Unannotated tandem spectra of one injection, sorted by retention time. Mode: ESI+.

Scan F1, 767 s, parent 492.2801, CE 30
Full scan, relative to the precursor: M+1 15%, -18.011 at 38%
{"msms": [[56.0062, 675], [102.1277, 802], [175.1193, 699], [203.7805, 783], [270.0657, 667], [289.3380, 817], [406.6552, 999]]}

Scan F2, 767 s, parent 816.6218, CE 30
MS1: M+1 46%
{"msms": [[92.8948, 34], [95.0854, 80], [97.1011, 50], [109.1003, 57], [121.1008, 39], [170.0568, 193], [184.0736, 91], [188.0504, 27], [269.7686, 30], [281.9295, 30], [540.3022, 32], [589.5187, 999], [590.5249, 98], [617.5501, 45]]}

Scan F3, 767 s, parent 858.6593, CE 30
{"msms": [[146.9818, 739], [184.0732, 803], [185.0771, 124], [298.3243, 55], [419.9287, 55], [592.4679, 57], [653.5519, 170], [675.5312, 999], [676.5355, 70], [799.5245, 257]]}

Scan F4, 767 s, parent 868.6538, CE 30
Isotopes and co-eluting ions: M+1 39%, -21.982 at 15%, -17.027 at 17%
{"msms": [[103.5677, 53], [114.4352, 56], [116.9050, 49], [136.7102, 51], [184.0732, 999]]}

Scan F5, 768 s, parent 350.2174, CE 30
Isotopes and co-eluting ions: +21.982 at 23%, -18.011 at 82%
{"msms": [[51.1463, 952], [61.0965, 953], [66.3250, 953], [87.4844, 926], [123.8044, 903], [148.8977, 999], [196.0131, 997]]}

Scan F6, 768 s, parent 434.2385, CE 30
{"msms": [[51.0827, 544], [88.1120, 999], [97.0648, 569], [126.7498, 566], [148.3340, 587], [176.1048, 599]]}

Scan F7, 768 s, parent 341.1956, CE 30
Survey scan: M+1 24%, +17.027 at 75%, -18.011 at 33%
{"msms": [[58.8479, 846], [71.1642, 857], [144.2879, 996], [156.9765, 838], [274.0918, 999]]}

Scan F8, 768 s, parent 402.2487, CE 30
{"msms": [[53.5080, 944], [57.5397, 945], [61.8787, 999], [85.1163, 994], [98.9208, 887], [118.2260, 892], [139.6270, 924], [225.4574, 893], [274.5107, 942]]}

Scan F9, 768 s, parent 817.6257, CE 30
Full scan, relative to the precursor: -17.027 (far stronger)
{"msms": [[85.9087, 49], [95.0857, 106], [102.0546, 45], [170.0577, 228], [184.0736, 237], [496.6505, 54], [589.5213, 360], [590.5214, 999], [591.5319, 54], [618.5527, 82]]}

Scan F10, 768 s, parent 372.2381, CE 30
{"msms": [[88.1118, 999], [226.9696, 545], [316.2377, 491]]}

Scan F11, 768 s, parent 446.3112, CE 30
{"msms": [[53.2174, 579], [73.5139, 468], [81.8205, 482], [88.1121, 999], [97.9285, 574], [102.2069, 450], [127.1829, 457]]}

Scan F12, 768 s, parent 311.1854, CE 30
{"msms": [[55.5413, 873], [66.8216, 999], [73.4087, 970], [83.0478, 963], [263.5018, 830]]}

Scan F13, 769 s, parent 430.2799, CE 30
{"msms": [[83.0800, 566], [88.1121, 999], [124.9549, 475], [173.9217, 528], [385.1800, 508]]}

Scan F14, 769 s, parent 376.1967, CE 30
{"msms": [[88.1121, 999], [250.2574, 536], [296.6146, 649]]}

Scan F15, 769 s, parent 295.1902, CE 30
{"msms": [[56.2905, 763], [60.0513, 999], [75.4907, 842], [120.2615, 859], [175.3243, 967], [191.1764, 850]]}

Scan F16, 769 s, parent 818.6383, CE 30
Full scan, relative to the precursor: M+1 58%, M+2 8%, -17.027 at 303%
{"msms": [[170.0578, 60], [184.0730, 999], [219.9523, 35], [230.8598, 35], [590.5224, 156], [591.5248, 186], [760.5886, 52]]}

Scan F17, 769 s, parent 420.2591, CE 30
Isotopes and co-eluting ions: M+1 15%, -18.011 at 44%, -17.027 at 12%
{"msms": [[50.5198, 717], [66.4396, 999]]}

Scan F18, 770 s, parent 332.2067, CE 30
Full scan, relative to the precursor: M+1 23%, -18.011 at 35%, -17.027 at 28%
{"msms": [[62.0560, 709], [135.8588, 750], [150.0818, 749], [308.8685, 999]]}

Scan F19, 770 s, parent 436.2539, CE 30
{"msms": [[54.9174, 264], [83.0766, 269], [110.0830, 270], [149.0234, 999], [167.0337, 399], [316.7943, 297]]}

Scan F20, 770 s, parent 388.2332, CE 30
{"msms": [[76.7196, 462], [78.5287, 459], [88.1119, 999], [90.2311, 493], [194.1542, 552], [376.5728, 492]]}

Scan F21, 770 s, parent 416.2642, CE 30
{"msms": [[88.1122, 999], [236.2597, 730], [242.2387, 666], [352.1512, 724]]}

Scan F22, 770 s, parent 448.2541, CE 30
{"msms": [[88.1121, 999], [91.2386, 581], [164.1741, 569], [177.7100, 611]]}

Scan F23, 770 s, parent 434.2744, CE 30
{"msms": [[60.6757, 919], [67.7108, 899], [68.4110, 931], [69.4731, 958], [72.7177, 821], [219.0519, 873], [298.1981, 999]]}

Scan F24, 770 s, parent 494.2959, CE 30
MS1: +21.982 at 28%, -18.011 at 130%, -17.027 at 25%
{"msms": [[74.9362, 950], [75.0702, 984], [78.7164, 965], [88.6322, 879], [107.5196, 999], [351.4848, 914]]}

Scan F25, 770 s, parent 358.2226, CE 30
{"msms": [[60.3415, 989], [77.9629, 837], [129.6680, 999]]}

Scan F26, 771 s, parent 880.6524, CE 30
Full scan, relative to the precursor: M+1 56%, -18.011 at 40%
{"msms": [[103.9503, 118], [104.8405, 107], [184.0729, 999], [263.6006, 123], [523.4616, 125]]}

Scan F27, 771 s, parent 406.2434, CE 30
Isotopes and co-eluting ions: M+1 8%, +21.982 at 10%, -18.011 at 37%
{"msms": [[88.1118, 999], [188.3982, 709], [225.4069, 661], [255.0235, 679]]}

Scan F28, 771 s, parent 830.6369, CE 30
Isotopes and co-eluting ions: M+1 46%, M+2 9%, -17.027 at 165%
{"msms": [[131.0438, 55], [184.0732, 999], [526.8313, 60], [772.5849, 92]]}

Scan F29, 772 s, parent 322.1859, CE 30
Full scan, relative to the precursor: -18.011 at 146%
{"msms": [[104.8717, 960], [109.9692, 994], [112.9101, 999], [226.0190, 963]]}

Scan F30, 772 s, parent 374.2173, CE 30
{"msms": [[51.6520, 693], [71.5070, 587], [88.1120, 999], [93.3576, 656], [343.6540, 628]]}

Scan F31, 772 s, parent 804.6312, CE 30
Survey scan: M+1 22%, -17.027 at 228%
{"msms": [[136.9314, 168], [184.0724, 999], [321.9808, 172], [468.6579, 173], [558.9070, 167], [579.1061, 175], [675.7559, 165]]}

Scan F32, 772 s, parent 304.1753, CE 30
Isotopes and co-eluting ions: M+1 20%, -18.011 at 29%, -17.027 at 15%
{"msms": [[56.9010, 832], [69.1877, 850], [80.2784, 999], [83.4272, 803], [88.7813, 843], [236.0856, 986]]}

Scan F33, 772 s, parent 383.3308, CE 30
{"msms": [[65.9471, 232], [170.9950, 223], [185.8328, 179], [239.1750, 210], [369.1885, 206], [383.3304, 999]]}

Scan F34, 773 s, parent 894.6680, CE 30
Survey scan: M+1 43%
{"msms": [[184.0731, 999], [472.7617, 107]]}

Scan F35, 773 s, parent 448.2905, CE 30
{"msms": [[53.3560, 540], [84.7226, 585], [88.1122, 999], [96.2946, 598]]}

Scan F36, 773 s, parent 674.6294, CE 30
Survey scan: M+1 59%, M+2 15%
{"msms": [[79.4516, 933], [80.6057, 896], [92.9589, 980], [111.2174, 878], [152.5101, 933], [165.9207, 999]]}

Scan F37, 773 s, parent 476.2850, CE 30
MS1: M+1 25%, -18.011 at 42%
{"msms": [[79.1896, 774], [134.0433, 999]]}

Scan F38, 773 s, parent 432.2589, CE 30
{"msms": [[88.1116, 999], [106.9475, 511], [126.2152, 413]]}

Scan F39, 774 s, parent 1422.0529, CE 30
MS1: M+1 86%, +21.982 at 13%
{"msms": [[157.0000, 36], [165.1252, 32], [166.2109, 30], [306.2825, 40], [551.5023, 906], [551.6035, 58], [552.5081, 91], [552.6123, 35], [589.5185, 999], [590.5250, 82], [749.3395, 29]]}

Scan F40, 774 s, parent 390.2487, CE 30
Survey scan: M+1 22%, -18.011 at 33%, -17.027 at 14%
{"msms": [[99.0440, 121], [113.0444, 98], [149.0231, 999], [221.8925, 111], [225.2226, 97], [306.3492, 92]]}

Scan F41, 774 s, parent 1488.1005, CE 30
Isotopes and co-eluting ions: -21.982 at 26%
{"msms": [[170.0575, 137], [184.0733, 181], [589.5208, 999], [749.8807, 97]]}

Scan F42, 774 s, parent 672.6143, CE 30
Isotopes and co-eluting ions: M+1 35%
{"msms": [[79.4626, 457], [81.5494, 502], [83.4551, 498], [89.0595, 999], [97.4768, 481], [138.5551, 466], [361.0832, 476], [576.3748, 445]]}

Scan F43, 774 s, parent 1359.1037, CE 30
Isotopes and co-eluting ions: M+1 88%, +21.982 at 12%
{"msms": [[589.5230, 999], [590.5251, 996], [689.9591, 497], [746.3928, 500]]}

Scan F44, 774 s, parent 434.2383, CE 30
{"msms": [[88.1118, 756], [97.0644, 999], [146.0275, 834], [210.9554, 676]]}

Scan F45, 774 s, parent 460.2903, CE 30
{"msms": [[92.0176, 487], [97.0645, 490], [131.9498, 671], [159.0653, 999], [228.9412, 552], [383.3156, 815]]}

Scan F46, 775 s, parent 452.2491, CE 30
{"msms": [[78.6971, 651], [81.1699, 569], [93.4280, 592], [131.1062, 688], [133.0856, 999], [147.0308, 572], [167.6587, 582], [169.7198, 654], [181.3541, 605], [224.7209, 582], [331.6469, 750]]}

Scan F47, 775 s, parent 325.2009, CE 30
{"msms": [[60.4159, 758], [60.7641, 922], [70.9077, 818], [76.0874, 999], [84.0074, 814], [139.4970, 959], [150.5246, 966]]}

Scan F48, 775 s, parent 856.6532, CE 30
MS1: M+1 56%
{"msms": [[184.0731, 999], [798.5989, 92]]}

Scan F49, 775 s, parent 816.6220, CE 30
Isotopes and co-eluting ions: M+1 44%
{"msms": [[95.0855, 47], [121.1011, 47], [170.0576, 164], [184.0733, 83], [230.9251, 35], [265.2539, 49], [294.7073, 35], [463.4093, 37], [589.5176, 999], [590.5210, 58], [617.5548, 85]]}

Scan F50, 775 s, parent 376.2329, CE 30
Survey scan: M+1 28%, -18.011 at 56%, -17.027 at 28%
{"msms": [[51.0226, 801], [64.1102, 676], [73.5949, 668], [88.1121, 999], [146.2763, 657]]}

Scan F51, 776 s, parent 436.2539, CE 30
{"msms": [[99.9169, 133], [149.0232, 999], [167.0324, 167], [211.2343, 140], [353.9253, 151], [425.9926, 150]]}

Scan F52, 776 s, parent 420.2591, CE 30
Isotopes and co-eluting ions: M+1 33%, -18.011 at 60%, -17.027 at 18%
{"msms": [[106.4458, 999], [365.5472, 828]]}

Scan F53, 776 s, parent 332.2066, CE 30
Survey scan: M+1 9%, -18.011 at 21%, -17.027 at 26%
{"msms": [[157.8964, 853], [182.7544, 932], [221.5624, 999]]}

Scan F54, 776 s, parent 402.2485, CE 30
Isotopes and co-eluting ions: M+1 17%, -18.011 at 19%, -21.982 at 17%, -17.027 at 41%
{"msms": [[73.2732, 782], [81.7531, 741], [88.1118, 999], [101.0594, 680], [110.3983, 730], [159.7883, 790], [228.3095, 881], [334.5244, 763]]}

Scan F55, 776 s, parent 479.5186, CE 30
{"msms": [[59.0603, 999], [88.1123, 629], [125.0576, 471], [161.1197, 491], [217.8553, 512]]}

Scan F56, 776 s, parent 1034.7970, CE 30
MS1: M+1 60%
{"msms": [[123.1159, 103], [166.1599, 64], [202.1074, 104], [368.3513, 605], [385.2724, 271], [467.3501, 87], [519.5444, 63], [651.5291, 139], [700.7672, 59], [733.6024, 73], [851.6476, 74], [1034.7975, 999]]}

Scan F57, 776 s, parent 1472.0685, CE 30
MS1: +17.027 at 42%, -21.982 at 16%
{"msms": [[184.0745, 116], [219.7664, 109], [334.1963, 97], [589.5169, 999], [590.5219, 149], [601.5196, 891]]}

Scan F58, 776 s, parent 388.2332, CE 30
{"msms": [[62.4296, 343], [73.1139, 348], [81.7619, 303], [84.3616, 341], [88.1122, 999], [120.6994, 328]]}

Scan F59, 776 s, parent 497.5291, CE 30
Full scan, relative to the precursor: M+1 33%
{"msms": [[215.9473, 853], [254.1647, 840], [384.0626, 999], [476.7497, 853]]}

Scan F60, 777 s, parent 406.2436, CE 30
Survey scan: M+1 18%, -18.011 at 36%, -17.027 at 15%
{"msms": [[72.3043, 762], [88.1120, 999], [317.6382, 715]]}

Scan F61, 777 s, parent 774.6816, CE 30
{"msms": [[86.0967, 35], [97.1010, 26], [111.1166, 29], [113.0594, 48], [125.0000, 21], [131.0706, 30], [184.0730, 999], [185.0763, 234], [186.0767, 91], [504.2496, 24]]}

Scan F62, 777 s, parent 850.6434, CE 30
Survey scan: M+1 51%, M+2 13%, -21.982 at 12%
{"msms": [[184.0732, 999], [185.0763, 82], [473.8404, 45], [792.5850, 60]]}

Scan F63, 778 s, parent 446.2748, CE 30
{"msms": [[88.1118, 999], [174.7562, 395], [177.9544, 386], [193.4228, 439], [291.6025, 399], [298.1588, 410]]}

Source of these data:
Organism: Caenorhabditis elegans
MS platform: Thermo Orbitrap ID-X Tribrid
Method: positive mode lipidomics, C18
Genotype: wild type
Medium: NGM plates with OP50, 51 mM NaCl
Time: day 1 adult
Material: whole worms (day 1 adults)
Sample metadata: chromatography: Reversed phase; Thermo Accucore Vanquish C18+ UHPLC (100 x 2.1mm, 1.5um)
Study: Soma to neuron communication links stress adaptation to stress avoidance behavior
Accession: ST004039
